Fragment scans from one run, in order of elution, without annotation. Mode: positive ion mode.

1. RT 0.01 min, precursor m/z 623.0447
331.9527=9.1%,351.9606=6.3%,393.9697=19.9%,413.9751=12.7%,415.9725=11.2%,455.9862=16.0%,457.9844=5.5%,475.9929=22.2%,477.9894=32.9%,540.0070=100.0%,541.0085=15.2%,558.0167=30.0%

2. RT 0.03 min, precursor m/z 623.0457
289.9410=6.4%,311.9503=4.8%,331.9558=7.1%,351.9620=5.7%,393.9711=25.5%,413.9779=12.1%,415.9722=12.8%,455.9920=16.3%,475.9942=24.8%,477.9892=40.9%,540.0065=100.0%,541.0091=11.0%,558.0173=40.8%,559.0172=5.6%

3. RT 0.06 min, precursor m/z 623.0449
269.9385=4.0%,289.9434=4.4%,290.9286=4.9%,331.9552=6.2%,351.9592=6.8%,393.9693=18.1%,413.9788=14.8%,415.9739=10.5%,455.9883=15.2%,457.9869=4.2%,475.9944=18.7%,477.9880=39.0%,478.9895=5.1%,540.0063=100.0%,541.0085=12.0%,558.0155=38.4%

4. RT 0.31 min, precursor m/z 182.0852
65.0389=8.6%,77.0389=17.1%,79.0540=1.5%,91.0543=100.0%,92.0577=7.0%,93.0590=1.5%,94.0416=1.6%,95.0490=28.6%,96.0524=1.0%,105.0451=4.4%,107.0492=31.0%,108.0519=1.4%,109.0652=2.6%,117.0581=3.1%,118.0654=3.3%,119.0495=20.5%,120.0544=1.3%,123.0441=10.0%,135.0683=1.4%,136.0756=9.3%,137.0797=1.2%

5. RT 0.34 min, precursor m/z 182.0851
65.0389=8.2%,77.0389=15.8%,79.0547=1.5%,91.0543=100.0%,92.0573=6.7%,94.0412=2.7%,95.0490=26.4%,96.0527=2.0%,103.0540=2.0%,105.0449=4.1%,107.0491=29.2%,108.0519=1.6%,109.0639=1.6%,117.0573=2.1%,118.0650=3.4%,119.0490=16.3%,120.0536=1.6%,123.0442=8.6%,136.0757=8.9%

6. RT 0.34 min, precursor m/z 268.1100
83.0608=4.8%,93.0444=1.5%,94.0415=2.2%,110.0354=2.4%,110.0715=10.6%,119.0359=11.3%,120.0340=1.1%,136.0617=100.0%,137.0460=50.0%,138.0480=3.8%

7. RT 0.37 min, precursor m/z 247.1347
72.0810=29.9%,84.0443=100.0%,84.0808=11.6%,85.0292=5.5%,85.0495=7.8%,100.0236=5.9%,110.0714=6.9%,110.9747=8.9%,118.0855=9.0%,138.0920=11.9%,156.9794=5.3%,183.1147=6.7%

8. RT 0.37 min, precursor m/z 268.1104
94.0399=4.8%,110.0362=12.1%,119.0347=8.7%,136.0617=36.6%,137.0460=100.0%,138.0485=6.9%

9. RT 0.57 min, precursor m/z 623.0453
289.9428=7.9%,331.9541=10.7%,351.9590=5.8%,393.9708=22.9%,413.9758=10.7%,415.9719=15.4%,455.9877=19.6%,457.9822=5.1%,475.9936=24.0%,477.9918=35.6%,540.0067=100.0%,541.0093=13.3%,558.0171=35.7%

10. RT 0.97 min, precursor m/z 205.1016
91.0544=25.2%,103.0541=4.8%,105.0695=3.4%,115.0540=56.7%,116.0577=10.6%,117.0577=43.7%,118.0650=100.0%,119.0695=8.2%,128.0498=3.2%,130.0660=22.4%,131.0690=5.9%,132.0804=24.0%,141.0575=2.8%,142.0651=23.8%,143.0723=53.5%,144.0796=17.1%,146.0598=21.8%,155.0602=2.8%,159.0921=3.6%,170.0604=7.6%

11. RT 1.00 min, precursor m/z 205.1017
91.0539=35.1%,103.0534=2.3%,115.0539=56.2%,116.0591=7.7%,117.0568=29.6%,118.0651=100.0%,119.0683=4.7%,127.0540=2.9%,128.0492=3.4%,130.0648=22.3%,132.0804=21.0%,141.0563=3.1%,142.0653=16.7%,143.0729=49.5%,144.0792=19.3%,146.0595=22.0%,158.0839=3.2%,159.0943=2.8%,170.0587=2.7%,188.0687=2.2%

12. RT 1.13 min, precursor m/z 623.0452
269.9377=6.0%,289.9421=6.7%,290.9283=4.2%,329.9601=4.1%,331.9538=13.2%,351.9639=7.0%,393.9734=15.1%,413.9782=9.6%,415.9750=9.4%,455.9868=17.8%,456.9888=5.2%,457.9832=7.4%,475.9944=26.4%,477.9883=31.8%,540.0058=100.0%,541.0110=12.0%,558.0145=34.0%

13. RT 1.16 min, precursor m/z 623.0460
331.9589=5.7%,351.9589=5.1%,352.9474=3.9%,353.9556=4.2%,391.9730=4.3%,393.9719=17.1%,413.9778=11.9%,415.9701=12.0%,455.9857=21.1%,457.9834=6.3%,475.9945=22.4%,477.9906=39.5%,478.9886=5.1%,540.0054=100.0%,541.0073=11.8%,558.0169=32.9%,559.0295=3.8%

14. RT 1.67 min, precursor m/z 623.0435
331.9519=7.2%,351.9622=5.3%,353.9608=5.8%,393.9698=20.2%,395.9680=7.3%,413.9771=12.5%,415.9736=13.4%,455.9836=17.6%,475.9944=24.0%,477.9883=35.1%,478.9872=6.7%,540.0072=100.0%,541.0059=13.6%,558.0175=31.4%

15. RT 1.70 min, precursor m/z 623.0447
269.9390=6.0%,289.9404=4.7%,331.9516=6.7%,333.9493=4.8%,393.9705=19.1%,395.9687=5.2%,413.9753=11.5%,415.9712=11.5%,455.9898=17.8%,457.9857=5.0%,475.9927=16.7%,477.9898=41.5%,496.0026=5.2%,540.0058=100.0%,541.0063=13.6%,558.0146=32.7%

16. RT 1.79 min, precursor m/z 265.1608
77.0382=7.1%,84.0806=5.3%,84.9611=6.2%,103.0544=27.4%,104.0568=7.0%,120.0810=100.0%,121.0805=10.5%

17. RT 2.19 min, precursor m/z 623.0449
269.9391=4.7%,289.9445=6.1%,331.9554=7.2%,351.9596=5.5%,353.9529=6.2%,393.9719=16.2%,413.9779=16.7%,415.9717=9.1%,455.9848=13.3%,457.9824=6.6%,475.9941=16.0%,477.9911=38.0%,540.0062=100.0%,541.0058=8.0%,558.0200=24.9%,559.0245=5.0%

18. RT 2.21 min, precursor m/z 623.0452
269.9402=4.1%,290.9261=4.9%,331.9535=10.6%,333.9451=4.2%,351.9616=4.8%,393.9733=14.4%,413.9800=10.0%,415.9730=12.0%,455.9873=13.8%,457.9812=4.9%,475.9943=18.7%,477.9890=35.8%,540.0045=100.0%,541.0091=10.8%,558.0150=27.8%,559.0201=6.2%

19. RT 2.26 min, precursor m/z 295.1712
70.0645=4.0%,81.0706=4.0%,84.0810=4.7%,84.9579=5.4%,86.0955=4.8%,91.0542=66.8%,118.0641=7.8%,119.0497=65.9%,121.0636=8.3%,136.0762=100.0%,137.0779=9.0%

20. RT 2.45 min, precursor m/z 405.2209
70.0644=4.3%,84.0442=5.1%,84.0799=25.1%,103.0552=7.7%,120.0810=16.6%,129.1014=100.0%,130.1070=14.4%,166.0911=3.8%,167.1195=6.4%,195.1109=6.1%,240.1301=7.4%,258.1459=6.4%,294.1241=4.4%

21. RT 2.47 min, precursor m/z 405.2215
84.0445=6.5%,84.0796=35.6%,85.0847=13.2%,86.0964=8.7%,112.0764=5.5%,120.0823=20.8%,127.0877=5.6%,129.1029=100.0%,130.1086=6.5%,139.0875=6.5%

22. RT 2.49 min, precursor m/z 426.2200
70.0654=10.5%,72.0810=6.6%,84.0439=8.6%,84.0812=8.5%,101.1074=4.9%,102.0553=14.8%,129.1020=10.2%,136.0753=11.7%,147.1116=20.0%,157.0617=8.9%,181.0617=24.0%,199.0708=9.8%,217.0817=49.2%,226.1539=6.3%,237.1272=12.2%,238.1285=5.7%,244.1647=100.0%,245.0758=14.2%,245.1680=10.1%,265.1196=14.4%,328.1150=9.2%,343.2343=10.8%

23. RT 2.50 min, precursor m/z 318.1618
70.0307=12.2%,70.0646=18.4%,84.0808=33.4%,86.0959=19.4%,88.0395=14.3%,102.0538=12.4%,102.0900=6.7%,110.0642=9.1%,116.0704=10.9%,120.0800=22.2%,129.1024=100.0%,130.1058=9.3%,136.0427=7.7%,139.0502=11.4%,173.1268=14.7%,201.1147=8.3%,217.0826=17.8%,229.1526=9.1%,231.1604=6.9%,240.1373=6.5%,276.1718=18.1%,287.1599=7.0%

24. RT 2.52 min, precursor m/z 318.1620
70.0659=10.0%,84.0445=24.2%,84.0806=43.8%,86.0953=6.8%,88.0386=11.6%,101.1083=5.3%,102.0556=15.1%,116.0709=19.0%,120.0806=36.2%,129.1021=100.0%,130.1053=11.2%,136.0382=13.4%,139.0510=6.6%,167.0489=5.7%,181.0615=12.8%,186.0913=7.9%,201.1142=10.4%,217.0832=15.6%,227.1424=5.1%,244.1647=8.2%,276.1711=6.6%,311.0995=5.6%

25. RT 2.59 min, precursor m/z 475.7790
70.0651=35.6%,115.0882=11.4%,126.0554=5.7%,129.1027=12.3%,141.1013=10.0%,143.0807=6.3%,169.0980=8.6%,169.1342=5.6%,195.1117=6.2%,215.1397=54.4%,240.1317=9.4%,298.1420=9.2%,311.1690=6.0%,346.1955=14.5%,356.2045=30.7%,356.7088=16.6%,357.2072=7.3%,400.2242=8.7%,404.7329=100.0%,405.2329=52.9%,405.7333=10.9%,426.2332=13.8%

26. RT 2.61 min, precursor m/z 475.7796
70.0653=42.2%,86.0982=10.2%,129.1026=21.0%,169.1001=12.5%,195.1114=8.7%,215.1396=70.3%,216.1396=8.5%,240.1357=15.7%,266.1475=7.4%,286.1785=11.8%,298.1414=16.5%,342.1837=6.9%,346.1918=9.5%,356.2051=30.9%,356.7079=7.1%,396.2205=8.1%,400.2230=10.5%,404.7301=100.0%,405.2351=57.4%,405.7383=15.8%,412.2151=9.9%,426.2334=32.2%

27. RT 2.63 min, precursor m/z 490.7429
84.0809=5.7%,102.0554=8.8%,129.1020=32.8%,136.0765=8.7%,148.0600=9.8%,157.0615=6.9%,181.0606=16.6%,199.0724=10.0%,217.0819=71.0%,218.0865=10.3%,226.1550=46.3%,227.1571=7.1%,237.1233=19.1%,245.0766=45.3%,265.1179=11.8%,276.1555=23.8%,328.1146=15.2%,346.1280=12.7%,373.2086=100.0%,374.2103=18.4%,463.1836=6.1%,472.2769=13.3%

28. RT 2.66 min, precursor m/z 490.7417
70.0651=10.4%,88.0389=10.3%,129.1020=27.5%,136.0751=14.4%,148.0601=10.9%,181.0597=19.6%,217.0810=40.5%,226.1551=53.0%,237.1218=22.0%,245.0746=28.9%,265.1204=16.4%,276.1563=11.5%,346.1220=13.8%,373.2081=100.0%,374.2152=11.2%,424.1643=14.0%,432.6833=11.4%,433.1851=9.6%,472.2698=11.0%,473.1712=10.3%,481.6798=20.8%,482.1842=10.5%

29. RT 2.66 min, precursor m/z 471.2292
70.0664=16.2%,86.0959=9.1%,87.0570=6.5%,115.0886=6.7%,176.1034=6.3%,184.1060=10.2%,185.0585=32.5%,203.0686=21.7%,212.0645=8.3%,212.1018=31.1%,212.1404=10.5%,230.1467=17.1%,231.0632=28.7%,256.1293=100.0%,257.1312=9.1%,273.1574=65.0%,325.1900=21.9%,326.1489=8.7%,328.0779=6.5%,345.1058=23.4%,405.1782=6.4%,439.2360=6.4%

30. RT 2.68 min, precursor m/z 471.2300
70.0647=28.9%,87.0542=9.9%,88.0382=10.5%,159.0761=8.7%,176.1040=15.0%,184.1051=7.4%,185.0565=18.4%,203.0655=9.8%,212.1024=31.4%,212.1384=8.3%,213.1037=7.3%,230.1531=9.0%,231.0612=21.1%,256.1303=100.0%,257.1278=14.5%,273.1555=47.0%,274.1704=6.3%,325.1857=11.5%,338.0965=6.0%,345.1070=9.9%,369.2098=7.7%,422.2125=6.3%

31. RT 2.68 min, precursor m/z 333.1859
70.0654=3.8%,84.0444=21.4%,84.0807=12.2%,86.0967=13.4%,102.0555=12.2%,120.0805=20.5%,121.0819=4.4%,129.0658=13.9%,129.1024=100.0%,130.1078=6.6%,139.0883=4.4%,149.0573=4.0%,156.0814=3.5%,166.0841=7.0%,169.1324=4.6%,197.1298=20.5%,198.1350=4.0%,215.1371=8.3%,222.1274=6.8%,240.1346=33.1%,259.1384=3.8%,294.1830=8.8%

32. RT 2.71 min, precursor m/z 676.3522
70.0654=16.1%,84.0816=10.4%,106.0493=35.6%,129.1037=16.3%,203.1024=36.4%,229.1506=11.1%,231.0979=33.4%,407.6921=10.9%,416.1961=32.5%,416.6993=21.3%,450.7253=15.7%,455.7173=13.5%,456.2110=15.5%,456.7119=15.0%,464.7229=100.0%,465.2224=57.9%,465.7205=15.7%,498.7544=13.4%,507.2668=66.8%,507.7677=43.0%,521.2643=37.6%,521.7670=20.3%

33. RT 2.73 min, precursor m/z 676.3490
70.0650=27.2%,106.0504=35.4%,183.1502=13.1%,203.1030=45.1%,217.0822=15.6%,231.0976=55.6%,416.1956=42.8%,416.6956=18.3%,450.7250=22.4%,455.7162=16.9%,456.2087=50.1%,456.7087=17.5%,464.7229=100.0%,465.2247=50.7%,465.7261=17.4%,498.7597=15.0%,507.2643=81.7%,507.7669=40.7%,508.2681=17.6%,521.2618=27.1%,521.7646=24.0%,522.2658=11.5%

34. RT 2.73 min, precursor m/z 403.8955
70.0652=20.4%,72.0813=12.7%,84.0448=21.1%,84.0815=22.8%,110.0705=30.1%,111.0754=10.5%,118.0846=11.3%,129.1022=67.2%,159.0752=14.6%,166.0608=28.2%,209.1421=16.2%,216.1354=11.5%,220.1086=24.2%,237.1360=100.0%,238.1370=12.8%,240.1343=23.4%,290.1604=13.7%,316.1730=10.2%,324.2051=17.9%,334.1914=11.4%,350.2167=45.0%,380.1890=20.1%

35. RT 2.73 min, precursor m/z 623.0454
393.9746=15.7%,413.9811=11.0%,415.9719=10.6%,455.9859=11.1%,457.9816=4.9%,475.9958=19.0%,477.9928=31.0%,478.9785=4.9%,540.0060=100.0%,541.0066=13.3%,558.0140=24.7%

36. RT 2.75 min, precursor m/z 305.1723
70.0669=8.3%,84.0822=14.1%,86.0974=30.1%,120.0781=7.3%,127.0854=7.2%,129.1026=100.0%,130.1017=7.0%,145.0490=5.9%,172.0776=8.0%,173.1279=23.7%,174.1338=5.6%,184.9396=6.1%,209.0912=15.1%,213.1060=8.0%,226.1144=9.5%

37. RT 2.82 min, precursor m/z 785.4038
204.0896=6.0%,325.1855=7.4%,440.2558=16.7%,441.2491=7.6%,528.1964=5.0%,556.1992=7.3%,651.2742=5.6%,652.2521=13.0%,669.2823=100.0%,670.2831=28.1%,670.4050=5.4%,671.2914=8.3%,767.3263=5.0%

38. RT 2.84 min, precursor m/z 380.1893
72.0787=6.9%,88.0392=7.7%,98.0244=6.5%,103.0558=5.3%,110.0713=9.1%,120.0809=100.0%,121.0837=7.8%,127.0893=4.5%,130.0651=28.1%,144.0814=5.7%,148.0770=5.7%,158.0582=5.5%,172.0776=8.3%,175.0870=23.3%,189.1050=5.9%,190.0859=11.9%,200.0703=4.9%,216.9221=5.5%,217.0969=7.0%,235.1076=31.5%,236.1066=4.8%,245.0864=7.8%

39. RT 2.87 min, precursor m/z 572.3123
70.0657=76.8%,129.1016=56.2%,203.1023=95.2%,204.1066=23.4%,211.1419=20.4%,216.1332=22.9%,231.1000=100.0%,313.1884=51.9%,337.6941=30.3%,407.1902=21.4%,416.1928=86.8%,442.2358=39.9%,456.2087=54.2%,456.7156=31.2%,464.7238=56.7%,465.2238=46.9%,465.7272=22.2%,490.2858=34.0%,507.2530=25.6%,507.7633=21.9%,508.2668=21.7%,543.2767=44.0%

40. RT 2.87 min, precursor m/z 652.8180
126.0604=22.8%,129.1044=100.0%,226.1153=22.8%,244.1282=65.0%,245.1351=26.0%,276.1566=53.1%,284.1486=25.6%,373.1832=25.6%,435.0966=35.8%,484.2803=34.6%,531.2744=26.8%,540.7736=22.4%,588.1176=24.0%,617.1993=25.6%

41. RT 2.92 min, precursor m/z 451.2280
70.0650=14.6%,110.0729=8.8%,118.0843=9.9%,120.0809=100.0%,121.0838=14.1%,129.1020=7.2%,136.0737=8.2%,141.0669=17.8%,159.0781=7.6%,187.0711=10.2%,212.1021=6.0%,217.0993=6.8%,229.1449=5.4%,235.1094=16.7%,245.0942=5.2%,255.0654=5.8%,297.1770=5.4%

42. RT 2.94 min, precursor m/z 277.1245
70.0649=6.9%,84.0441=13.5%,84.0811=9.4%,84.9587=7.8%,86.0957=5.9%,103.0544=12.6%,107.0451=5.9%,110.0714=5.4%,120.0808=100.0%,121.0836=7.4%,136.0767=5.2%

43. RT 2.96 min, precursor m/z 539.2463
70.0645=2.8%,84.0438=2.4%,84.0811=2.5%,86.0967=6.7%,121.0677=2.4%,129.1040=5.7%,132.1032=3.9%,136.0755=100.0%,137.0798=9.7%,155.0828=3.6%,181.0608=5.0%,182.0676=2.4%,199.0736=13.8%,217.0828=13.0%,218.0822=3.9%,227.0672=11.9%,245.0768=24.2%,246.0823=2.6%,251.1026=16.5%,252.1049=4.1%,295.1665=13.2%,362.1357=2.8%

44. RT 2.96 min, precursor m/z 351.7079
72.0809=14.3%,84.0837=20.5%,118.0874=8.0%,129.1020=31.5%,132.0813=33.2%,141.1020=10.0%,142.0627=11.9%,152.0706=6.5%,159.0926=36.8%,160.0971=11.0%,169.1003=9.0%,170.0596=100.0%,171.0627=10.5%,181.1297=8.2%,186.1239=22.2%,198.0765=8.7%,198.1223=7.3%,210.1264=9.7%,224.0994=8.6%,262.1457=7.5%,267.1819=11.6%,286.1948=9.6%

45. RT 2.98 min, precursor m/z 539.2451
84.0805=5.9%,86.0945=5.3%,91.0553=9.9%,113.0714=7.9%,120.0837=4.8%,129.1029=24.7%,130.0655=5.3%,136.0760=100.0%,137.0797=11.3%,155.0799=5.1%,181.0618=16.0%,199.0689=8.8%,215.1086=7.8%,217.0793=6.7%,227.0661=20.3%,241.0881=4.7%,245.0804=14.9%,251.1032=15.1%,283.1409=6.5%,295.1676=13.8%,424.3440=4.9%,441.2030=5.1%

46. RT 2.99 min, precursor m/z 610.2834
102.0540=21.2%,129.1009=16.8%,136.0759=69.5%,155.0802=8.8%,157.0963=6.8%,173.0926=50.5%,201.0852=61.4%,216.0660=6.8%,244.1317=15.2%,245.0779=14.5%,251.1029=68.7%,252.1048=7.5%,279.0953=20.2%,295.1691=20.6%,298.1040=7.0%,316.1147=100.0%,317.1161=13.0%,345.1429=7.1%,384.1880=6.6%,451.1802=14.7%,465.3080=6.4%,596.8035=7.0%

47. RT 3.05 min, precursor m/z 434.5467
70.0651=18.6%,84.0448=10.3%,84.0807=28.4%,120.0817=37.8%,129.1025=100.0%,166.0865=9.7%,187.1078=30.4%,188.1072=12.0%,199.1127=12.3%,201.1237=12.0%,215.1029=9.3%,225.1006=35.1%,227.1030=29.9%,228.1444=11.2%,228.1683=11.6%,270.1196=9.2%,294.1791=30.2%,310.1733=27.4%,326.1706=15.7%,342.1345=13.0%,354.1422=12.4%,393.2495=15.4%

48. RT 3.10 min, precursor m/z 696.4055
70.0648=6.8%,209.0910=15.8%,211.0944=6.3%,229.1174=10.9%,229.1546=61.6%,230.1589=7.4%,240.1309=21.9%,241.1396=6.6%,321.1924=38.3%,323.1715=5.8%,339.1980=11.5%,340.1830=7.2%,351.1646=19.5%,358.1972=15.3%,369.1758=9.8%,440.2566=16.2%,441.2534=6.4%,450.2322=12.6%,468.2449=100.0%,469.2438=13.8%,512.3007=6.0%,567.2675=6.8%

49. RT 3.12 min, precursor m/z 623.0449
70.0656=6.0%,129.1028=6.7%,215.1393=6.6%,217.0802=7.3%,226.1531=5.2%,237.1236=7.1%,245.0775=7.8%,328.1149=7.9%,331.9526=10.6%,351.9597=7.6%,353.9554=5.8%,393.9706=14.1%,413.9771=13.7%,415.9771=10.5%,455.9881=14.9%,457.9839=6.0%,475.9934=18.7%,477.9903=38.3%,540.0077=100.0%,541.0093=12.3%,558.0163=42.5%,559.0241=5.3%

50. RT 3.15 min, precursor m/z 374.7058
70.0651=19.8%,84.0443=18.2%,84.0808=27.7%,86.0966=8.2%,88.0394=18.8%,102.0533=16.5%,120.0806=26.9%,129.1026=100.0%,130.1063=7.7%,136.0377=11.8%,157.0581=11.1%,181.0617=33.2%,199.0718=14.9%,217.0817=55.6%,226.1544=7.0%,229.1550=96.9%,230.1575=10.0%,243.1374=7.9%,269.0910=9.0%,276.1760=7.7%,311.1033=10.4%,357.2531=13.4%

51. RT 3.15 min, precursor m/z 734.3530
129.1041=44.4%,612.8049=13.3%,622.0596=13.7%,644.0118=100.0%,657.0226=18.2%,701.3290=14.2%,702.3380=37.7%,703.3495=17.5%,725.3414=14.9%

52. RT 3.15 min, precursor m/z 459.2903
72.0792=8.8%,84.0445=9.2%,84.0798=22.9%,86.0968=17.7%,102.0533=9.2%,104.0533=10.5%,118.0844=8.6%,120.0811=22.8%,129.1022=100.0%,130.1072=8.6%,197.1283=8.5%,201.1241=28.1%,213.0896=8.8%,214.0907=9.2%,215.1376=14.0%,219.0822=12.9%,226.1194=9.7%,229.1205=10.0%,231.1738=11.2%,240.1305=7.9%,258.1584=7.7%,278.1151=8.3%

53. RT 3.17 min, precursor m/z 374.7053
70.0660=20.5%,84.0441=15.8%,84.0813=10.2%,86.0962=11.7%,88.0385=14.6%,102.0557=16.1%,120.0804=16.0%,129.1021=74.4%,130.1048=6.0%,132.1006=7.5%,136.0401=6.3%,157.0588=8.9%,172.0601=14.4%,181.0612=35.4%,183.1501=7.6%,199.0721=10.3%,217.0811=36.2%,229.1545=100.0%,230.1590=8.7%,245.0777=6.6%,276.1709=7.9%,357.2473=11.5%

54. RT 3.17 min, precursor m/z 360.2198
70.0646=12.5%,73.0281=8.1%,86.0975=71.4%,88.0379=5.0%,98.9768=5.3%,120.0816=10.1%,138.0900=13.7%,141.1023=36.7%,142.0860=11.5%,156.1007=25.3%,157.1046=14.1%,183.1099=12.5%,184.0934=10.3%,184.1164=6.1%,201.1230=100.0%,294.8789=5.0%

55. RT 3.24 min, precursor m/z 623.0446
129.1031=4.7%,331.9551=12.8%,353.9537=4.7%,393.9733=14.4%,413.9747=9.2%,415.9729=7.8%,416.9554=5.8%,455.9859=20.3%,457.9857=9.0%,475.9933=11.6%,477.9904=26.7%,478.9852=5.4%,540.0058=100.0%,541.0136=10.4%,558.0151=36.6%

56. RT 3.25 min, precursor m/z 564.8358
129.1054=10.8%,136.0765=8.1%,166.0853=10.3%,217.0816=57.1%,226.1559=43.2%,237.1240=14.9%,245.0777=50.7%,246.0802=12.9%,247.1050=7.3%,265.1174=7.8%,277.1204=11.1%,328.1143=22.8%,329.1192=6.6%,346.1253=33.1%,355.1965=19.6%,423.2232=15.0%,491.1750=19.9%,509.1867=7.8%,520.2764=100.0%,521.2820=43.7%,555.2651=7.2%,555.7690=8.9%

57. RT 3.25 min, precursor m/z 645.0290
138.0636=41.6%,223.1592=71.7%,245.0811=37.4%,251.1508=100.0%,472.6786=34.3%,512.9556=37.4%,531.2710=35.6%,643.4170=44.6%

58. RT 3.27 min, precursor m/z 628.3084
136.0762=22.5%,147.0767=38.2%,217.0813=76.1%,218.0878=12.0%,226.1545=20.0%,237.1240=23.3%,245.0771=98.1%,246.0798=14.1%,265.1174=28.4%,294.1470=17.1%,328.1172=39.0%,346.1254=100.0%,355.1983=19.6%,433.2088=13.4%,491.1790=47.9%,492.1816=19.6%,502.2639=16.6%,509.1846=38.8%,551.2898=14.1%,608.2557=32.1%,619.2896=17.3%,619.7928=26.2%

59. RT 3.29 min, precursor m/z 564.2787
129.1022=21.6%,136.0754=8.0%,181.0610=12.2%,217.0830=51.4%,226.1540=35.1%,237.1238=11.4%,245.0766=65.5%,265.1121=18.0%,277.1149=7.3%,286.1387=7.4%,295.1261=7.9%,300.1222=7.2%,328.1132=16.4%,346.1235=40.4%,355.1976=22.6%,364.1862=7.3%,423.2267=13.9%,491.1692=7.3%,492.2940=8.8%,509.1953=6.9%,520.2756=100.0%,521.2775=27.8%

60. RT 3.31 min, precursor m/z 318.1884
84.0811=2.6%,84.9602=3.3%,86.0945=3.3%,113.1099=2.8%,115.0520=4.1%,116.0560=3.3%,117.0587=7.9%,118.0650=7.0%,130.0655=29.5%,131.0709=2.5%,132.0806=56.7%,133.0830=6.2%,140.0007=2.8%,142.0661=27.7%,143.0734=3.7%,144.0811=32.5%,145.0834=4.2%,159.0922=100.0%,160.0961=7.6%,170.0601=18.6%,171.0657=5.2%,178.1333=2.4%

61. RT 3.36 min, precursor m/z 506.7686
70.0661=9.1%,72.0823=9.3%,84.0432=9.8%,84.0801=16.2%,86.0966=12.4%,102.0554=28.6%,104.0523=24.7%,129.1026=100.0%,130.0524=8.9%,173.0938=17.3%,201.0850=10.4%,209.0936=8.2%,213.0866=11.3%,215.1397=20.8%,216.1334=9.7%,226.1193=22.5%,240.1365=9.0%,243.1339=10.3%,244.1313=19.7%,260.1952=11.2%,323.1722=7.7%,355.1607=9.2%

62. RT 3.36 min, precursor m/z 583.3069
70.0665=66.9%,86.0973=79.8%,110.0732=100.0%,129.1000=48.2%,173.1317=53.9%,213.0889=62.6%,286.1095=43.1%,416.1961=48.2%,473.2078=47.5%,525.2920=95.0%,526.2983=56.1%

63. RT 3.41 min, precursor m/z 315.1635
129.1052=45.3%,177.1105=32.4%,250.9352=38.0%,251.0742=47.5%,255.0731=31.8%,277.0968=100.0%,293.1396=56.4%

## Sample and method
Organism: Homo sapiens
Mass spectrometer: maXis
Preparation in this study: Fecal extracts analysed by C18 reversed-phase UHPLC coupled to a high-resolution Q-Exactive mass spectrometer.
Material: feces
Clinical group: inflammatory bowel disease
Dataset: IBD Severity Part 2 Human Samples
Keywords: Human, IBD, Fecal, Serum
